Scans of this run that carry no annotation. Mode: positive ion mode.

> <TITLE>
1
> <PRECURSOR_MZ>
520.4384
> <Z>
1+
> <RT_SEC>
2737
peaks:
264.296	1.000,
503.480	0.958,
502.504	0.715,
447.330	0.551,
485.514	0.059,
511.874	0.057,
388.397	0.054,
432.417	0.050,
484.586	0.043,
275.175	0.042,
356.921	0.036,
290.207	0.035,
413.841	0.035,
237.268	0.035,
462.434	0.035,
422.682	0.034,
435.293	0.032,
444.422	0.031,
459.473	0.030,
191.902	0.028,
492.668	0.025,
461.428	0.024,
475.479	0.023,
270.290	0.021,
205.139	0.021,
347.322	0.020

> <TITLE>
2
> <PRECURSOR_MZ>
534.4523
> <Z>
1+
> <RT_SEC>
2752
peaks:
516.359	1.000,
517.518	0.443,
499.484	0.211,
447.417	0.164,
479.342	0.154,
498.572	0.122,
474.549	0.115,
475.550	0.101,
306.247	0.094,
396.340	0.069,
470.807	0.067,
321.213	0.066,
496.757	0.060,
492.515	0.053,
151.193	0.049,
415.912	0.047,
425.287	0.047,
376.380	0.047,
403.371	0.045,
463.760	0.042,
243.123	0.039,
393.726	0.038,
197.038	0.038,
493.455	0.037,
283.256	0.034,
344.365	0.034,
394.857	0.034,
189.869	0.033,
282.272	0.033,
296.215	0.033,
506.571	0.030,
525.397	0.030,
345.346	0.029,
476.543	0.029,
502.717	0.027,
365.183	0.027

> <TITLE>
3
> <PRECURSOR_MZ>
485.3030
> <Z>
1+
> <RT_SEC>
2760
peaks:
467.541	1.000,
425.386	0.298,
477.036	0.133,
469.512	0.128,
441.449	0.118,
325.353	0.100,
421.509	0.092,
353.199	0.078,
340.369	0.074,
155.145	0.072,
175.134	0.069,
450.530	0.068,
384.399	0.059,
440.679	0.058,
427.666	0.058,
413.378	0.055,
343.356	0.054,
368.432	0.053,
149.044	0.052,
435.789	0.045,
383.331	0.043,
271.261	0.041,
439.516	0.040,
255.312	0.040,
399.378	0.039,
272.172	0.037,
275.244	0.035,
293.311	0.034,
265.193	0.034,
247.111	0.033,
246.264	0.033,
177.114	0.033,
313.356	0.032,
357.786	0.032,
397.378	0.032,
291.952	0.031

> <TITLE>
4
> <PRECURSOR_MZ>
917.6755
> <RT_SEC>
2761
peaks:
470.450	1.000,
469.452	0.594,
471.434	0.538,
287.044	0.030

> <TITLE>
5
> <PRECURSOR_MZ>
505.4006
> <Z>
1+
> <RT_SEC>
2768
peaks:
265.306	1.000,
496.721	0.903,
460.439	0.589,
417.061	0.395,
446.519	0.354,
418.270	0.324,
299.346	0.271,
469.772	0.253,
110.937	0.224,
381.422	0.180,
126.169	0.169,
488.579	0.158,
371.354	0.138,
264.321	0.099,
447.427	0.098,
287.323	0.098,
235.820	0.083

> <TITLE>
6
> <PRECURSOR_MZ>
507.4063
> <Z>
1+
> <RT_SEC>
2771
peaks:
489.499	1.000,
448.497	0.240,
447.259	0.213,
461.729	0.146,
451.323	0.145,
225.200	0.087,
490.438	0.081,
132.137	0.070,
193.165	0.055,
253.198	0.052,
449.394	0.045,
462.661	0.043,
241.094	0.043,
271.158	0.042,
477.540	0.040,
207.245	0.039,
259.208	0.036,
445.513	0.033,
429.357	0.033,
465.435	0.032,
239.236	0.032,
167.174	0.032,
414.754	0.031,
499.412	0.030,
240.113	0.026,
279.279	0.026,
452.436	0.025,
237.138	0.024,
297.185	0.023

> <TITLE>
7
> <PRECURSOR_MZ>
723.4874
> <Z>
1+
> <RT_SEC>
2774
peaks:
538.690	1.000,
665.620	0.776,
625.646	0.763,
184.154	0.729,
599.733	0.605,
664.666	0.474,
705.782	0.445,
706.695	0.378,
705.051	0.206,
680.685	0.179,
539.708	0.166,
595.037	0.162,
541.608	0.160,
185.108	0.157,
663.640	0.138,
521.292	0.135,
638.897	0.127,
569.423	0.123,
603.765	0.122,
591.714	0.121,
484.770	0.117,
577.809	0.105,
669.551	0.100,
536.536	0.084,
597.966	0.083,
469.441	0.083,
507.608	0.076,
677.966	0.073,
537.767	0.072,
605.331	0.063,
435.368	0.063,
359.335	0.058,
698.610	0.057,
333.258	0.056,
487.543	0.055,
524.267	0.054

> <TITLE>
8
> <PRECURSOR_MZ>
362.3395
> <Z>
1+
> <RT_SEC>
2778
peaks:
345.669	1.000,
344.423	0.416,
307.203	0.366,
99.121	0.283,
232.273	0.214,
346.296	0.204,
186.202	0.146,
278.206	0.145,
303.151	0.137,
257.120	0.128,
187.072	0.120,
94.903	0.106,
124.098	0.099,
137.047	0.089,
305.313	0.088,
125.886	0.082,
220.279	0.078,
279.058	0.064,
240.278	0.064,
334.253	0.058,
317.392	0.057,
236.277	0.049,
166.104	0.046,
177.142	0.039

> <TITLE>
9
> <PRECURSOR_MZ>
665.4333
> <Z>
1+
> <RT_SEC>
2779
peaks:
647.423	1.000,
591.361	0.777,
535.297	0.417,
497.242	0.301,
553.304	0.196,
479.235	0.124,
184.074	0.099,
496.270	0.076,
149.060	0.068,
649.119	0.053,
439.200	0.048,
363.174	0.046,
147.154	0.043,
418.729	0.043,
250.920	0.043,
466.199	0.041,
115.155	0.040,
629.857	0.038,
300.099	0.038,
355.975	0.037,
499.806	0.037,
92.111	0.034

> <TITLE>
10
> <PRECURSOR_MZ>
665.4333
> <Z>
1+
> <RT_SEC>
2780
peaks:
647.524	1.000,
609.415	0.330,
591.424	0.132,
553.461	0.036

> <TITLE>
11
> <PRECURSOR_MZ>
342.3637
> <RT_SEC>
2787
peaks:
282.336	1.000,
324.352	0.096,
325.338	0.040,
283.164	0.030,
88.074	0.028,
174.106	0.024,
297.154	0.022

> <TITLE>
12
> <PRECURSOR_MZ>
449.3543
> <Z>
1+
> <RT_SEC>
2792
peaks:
291.166	1.000,
290.186	0.866,
141.039	0.786,
142.075	0.623,
289.176	0.453,
85.048	0.261,
309.219	0.229,
99.040	0.199,
308.217	0.177,
143.143	0.152,
100.034	0.136,
86.054	0.119,
307.236	0.057,
148.956	0.049,
149.946	0.045,
389.402	0.025,
151.015	0.025,
287.962	0.021

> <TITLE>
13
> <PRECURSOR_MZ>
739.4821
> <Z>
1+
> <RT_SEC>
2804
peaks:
680.678	1.000,
603.853	0.396,
721.757	0.331,
641.694	0.303,
311.273	0.210,
155.014	0.187,
265.327	0.165,
679.776	0.164,
699.807	0.160,
615.711	0.157,
439.506	0.126,
682.171	0.125,
501.251	0.112,
483.428	0.106,
551.708	0.101,
707.602	0.096,
718.189	0.095,
469.372	0.095,
703.948	0.092,
652.686	0.089,
556.663	0.088,
351.330	0.087,
251.267	0.085,
247.292	0.082,
569.677	0.082,
608.747	0.080,
625.721	0.077,
637.511	0.075,
375.437	0.075,
694.942	0.075,
455.538	0.070,
555.281	0.069,
606.602	0.068,
722.563	0.066,
321.260	0.064,
293.089	0.061

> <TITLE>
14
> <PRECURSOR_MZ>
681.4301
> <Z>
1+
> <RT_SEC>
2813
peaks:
513.241	1.000,
569.303	0.806,
537.278	0.316,
591.362	0.247,
535.299	0.236,
625.367	0.171,
593.340	0.168,
647.423	0.168,
481.214	0.135,
457.178	0.095,
495.270	0.093,
479.237	0.051,
439.205	0.045,
551.343	0.033,
184.074	0.030,
649.406	0.028

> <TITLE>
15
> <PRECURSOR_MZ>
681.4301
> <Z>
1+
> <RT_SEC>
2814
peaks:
625.458	1.000,
569.429	0.169,
647.563	0.134,
591.598	0.041

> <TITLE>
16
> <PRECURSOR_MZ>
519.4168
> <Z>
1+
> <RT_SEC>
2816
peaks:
501.487	1.000,
463.364	0.686,
502.416	0.178,
459.475	0.145,
461.549	0.115,
474.563	0.092,
363.184	0.092,
503.232	0.068,
419.332	0.064,
391.418	0.064,
431.343	0.062,
491.425	0.058,
277.269	0.057,
484.394	0.052,
417.206	0.046,
418.371	0.042,
407.181	0.042,
293.225	0.041,
151.033	0.039,
390.303	0.039,
510.972	0.038,
448.430	0.037,
355.393	0.036,
327.193	0.036,
181.033	0.034,
307.181	0.034,
263.239	0.033,
387.471	0.031,
257.197	0.031,
511.574	0.030,
249.204	0.030,
435.493	0.028,
376.346	0.028,
473.931	0.027,
301.362	0.026,
251.115	0.026

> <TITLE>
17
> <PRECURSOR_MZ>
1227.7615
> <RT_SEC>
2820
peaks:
1209.865	1.000,
971.496	0.273,
974.222	0.261,
947.199	0.211,
813.535	0.181,
494.516	0.171,
1218.251	0.149,
929.728	0.137,
754.768	0.131,
1164.975	0.128,
520.600	0.107,
859.706	0.100,
1153.372	0.094,
538.193	0.092,
829.791	0.078,
697.653	0.071,
844.892	0.068,
1140.790	0.063,
686.472	0.055,
923.308	0.039

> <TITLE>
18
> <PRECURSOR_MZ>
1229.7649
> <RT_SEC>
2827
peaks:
939.064	1.000,
972.685	0.186,
1144.454	0.161,
1157.018	0.160,
958.763	0.160,
1124.961	0.125,
1204.043	0.119,
1021.447	0.111,
1100.824	0.082,
1143.092	0.053,
1139.532	0.045,
864.033	0.044,
701.365	0.043,
573.215	0.036

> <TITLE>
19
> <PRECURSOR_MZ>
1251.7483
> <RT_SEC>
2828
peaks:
885.850	1.000,
1047.908	0.824,
886.779	0.401,
1048.799	0.353,
884.804	0.345,
1046.879	0.109

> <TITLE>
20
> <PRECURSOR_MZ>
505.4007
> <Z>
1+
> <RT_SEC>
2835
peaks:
459.925	1.000,
355.199	0.538,
461.531	0.489,
253.211	0.409,
247.290	0.360,
308.373	0.341,
230.155	0.325,
136.041	0.314,
486.406	0.314,
193.129	0.296,
470.717	0.279,
463.016	0.278,
373.425	0.266,
474.903	0.264,
239.209	0.258,
283.346	0.248,
489.599	0.246,
189.128	0.233,
337.324	0.226,
310.049	0.203,
157.111	0.185,
140.081	0.181,
425.727	0.177,
368.423	0.171,
350.343	0.169,
419.805	0.166,
221.111	0.165,
411.336	0.151,
448.376	0.146,
496.385	0.140,
451.318	0.134,
392.244	0.129,
197.082	0.125,
251.295	0.124,
453.551	0.120,
402.472	0.112

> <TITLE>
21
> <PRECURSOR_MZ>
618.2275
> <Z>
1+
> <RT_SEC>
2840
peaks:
599.572	1.000,
600.600	0.645,
285.945	0.286,
601.496	0.280,
558.354	0.232,
544.717	0.218,
528.593	0.190,
314.266	0.179,
572.615	0.163,
557.518	0.148,
559.892	0.146,
555.533	0.144,
603.619	0.134,
527.383	0.130,
575.087	0.122,
488.757	0.122,
313.334	0.122,
334.354	0.108,
191.170	0.102,
453.181	0.102,
560.569	0.100,
585.870	0.096,
305.353	0.088,
567.635	0.085,
561.533	0.084,
491.414	0.083,
346.301	0.081,
400.368	0.080,
321.287	0.078,
329.351	0.077,
609.788	0.075,
278.070	0.070,
521.556	0.069,
425.373	0.069,
205.105	0.067,
524.548	0.066

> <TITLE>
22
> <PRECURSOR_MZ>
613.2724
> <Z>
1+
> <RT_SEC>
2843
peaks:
596.224	1.000,
239.190	0.476,
340.049	0.234,
594.869	0.031,
594.191	0.026

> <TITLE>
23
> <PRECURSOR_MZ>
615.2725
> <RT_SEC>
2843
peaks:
598.216	1.000,
239.213	0.284,
342.112	0.149,
241.286	0.096,
240.256	0.086,
596.983	0.078,
341.059	0.059,
339.986	0.052,
595.875	0.032,
598.854	0.029,
607.248	0.026

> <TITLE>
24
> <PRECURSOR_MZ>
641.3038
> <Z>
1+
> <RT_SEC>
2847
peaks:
623.651	1.000,
624.654	0.478,
517.585	0.462,
355.435	0.350,
353.393	0.339,
583.371	0.222,
283.347	0.220,
585.513	0.219,
596.617	0.167,
581.526	0.160,
397.382	0.116,
314.749	0.111,
529.300	0.110,
467.414	0.105,
367.279	0.103,
565.669	0.099,
539.527	0.096,
495.575	0.091,
595.521	0.080,
356.123	0.080,
598.616	0.077,
622.593	0.075,
556.560	0.073,
507.434	0.069,
553.305	0.065,
262.245	0.065,
541.561	0.064,
523.625	0.064,
295.274	0.064,
605.683	0.063,
566.599	0.059,
483.435	0.058,
308.370	0.057,
272.254	0.057,
538.719	0.057,
452.529	0.056

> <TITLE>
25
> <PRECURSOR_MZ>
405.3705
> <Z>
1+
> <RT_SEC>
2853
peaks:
293.286	1.000,
387.329	0.175,
294.302	0.071,
369.293	0.053,
167.107	0.043,
275.140	0.028,
345.331	0.022,
388.386	0.021

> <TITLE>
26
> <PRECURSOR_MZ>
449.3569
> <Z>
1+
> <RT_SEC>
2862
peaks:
291.169	1.000,
290.203	0.978,
141.004	0.684,
142.054	0.502,
289.217	0.463,
431.441	0.383,
309.243	0.238,
85.028	0.187,
430.152	0.186,
308.189	0.178,
148.897	0.139,
143.052	0.136,
149.927	0.103,
100.128	0.083,
432.383	0.069,
391.366	0.064,
361.417	0.056,
151.048	0.053,
383.449	0.050,
389.249	0.046,
307.234	0.046,
376.377	0.038,
288.116	0.029,
101.118	0.024,
263.209	0.021

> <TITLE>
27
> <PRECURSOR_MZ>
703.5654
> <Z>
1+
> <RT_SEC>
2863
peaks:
184.010	1.000,
185.023	0.291,
685.649	0.201,
186.009	0.107

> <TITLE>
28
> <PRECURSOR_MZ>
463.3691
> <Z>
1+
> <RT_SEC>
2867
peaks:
445.429	1.000,
141.109	0.820,
142.072	0.744,
309.219	0.618,
290.215	0.503,
323.260	0.498,
291.271	0.480,
305.197	0.440,
155.098	0.426,
351.261	0.397,
289.215	0.381,
156.127	0.378,
85.044	0.366,
100.103	0.345,
446.279	0.340,
308.228	0.336,
304.284	0.330,
322.300	0.308,
193.083	0.241,
295.116	0.200,
307.371	0.177,
143.114	0.149,
86.108	0.130,
157.175	0.095,
165.048	0.095,
287.079	0.093,
427.463	0.092,
333.255	0.092,
137.062	0.088,
403.395	0.087,
167.183	0.076,
376.407	0.073,
397.461	0.066,
149.008	0.063,
454.953	0.063,
150.026	0.061

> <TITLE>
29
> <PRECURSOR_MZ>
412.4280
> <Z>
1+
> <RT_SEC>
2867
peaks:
301.141	1.000,
189.016	0.214,
171.006	0.114,
394.403	0.055,
326.342	0.031

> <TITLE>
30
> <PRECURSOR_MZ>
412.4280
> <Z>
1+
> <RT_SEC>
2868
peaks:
395.472	1.000,
301.169	0.795,
377.464	0.595,
326.390	0.213,
338.380	0.212,
393.742	0.178,
370.451	0.152,
403.425	0.113,
191.181	0.105,
369.425	0.076,
109.040	0.072,
342.374	0.065,
175.937	0.060,
333.891	0.059,
353.289	0.053,
150.136	0.051,
217.184	0.050,
349.364	0.050,
200.225	0.049,
113.108	0.049,
307.262	0.048,
327.190	0.048,
239.272	0.045,
128.151	0.045,
299.334	0.044,
226.193	0.041,
355.431	0.039,
133.141	0.039,
126.066	0.037,
153.085	0.035,
321.365	0.035,
368.410	0.033,
309.341	0.032,
298.346	0.030,
281.234	0.029,
273.184	0.028

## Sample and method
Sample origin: Homo sapiens
Instrument: LTQ Orbitrap Velos
This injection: treatment: mock infection (no virus); time: 24 h; material: primary lung fibroblasts; method: lipidomics LC-MS/MS, positive mode, HSS T3, LTQ Orbitrap Velos
Project: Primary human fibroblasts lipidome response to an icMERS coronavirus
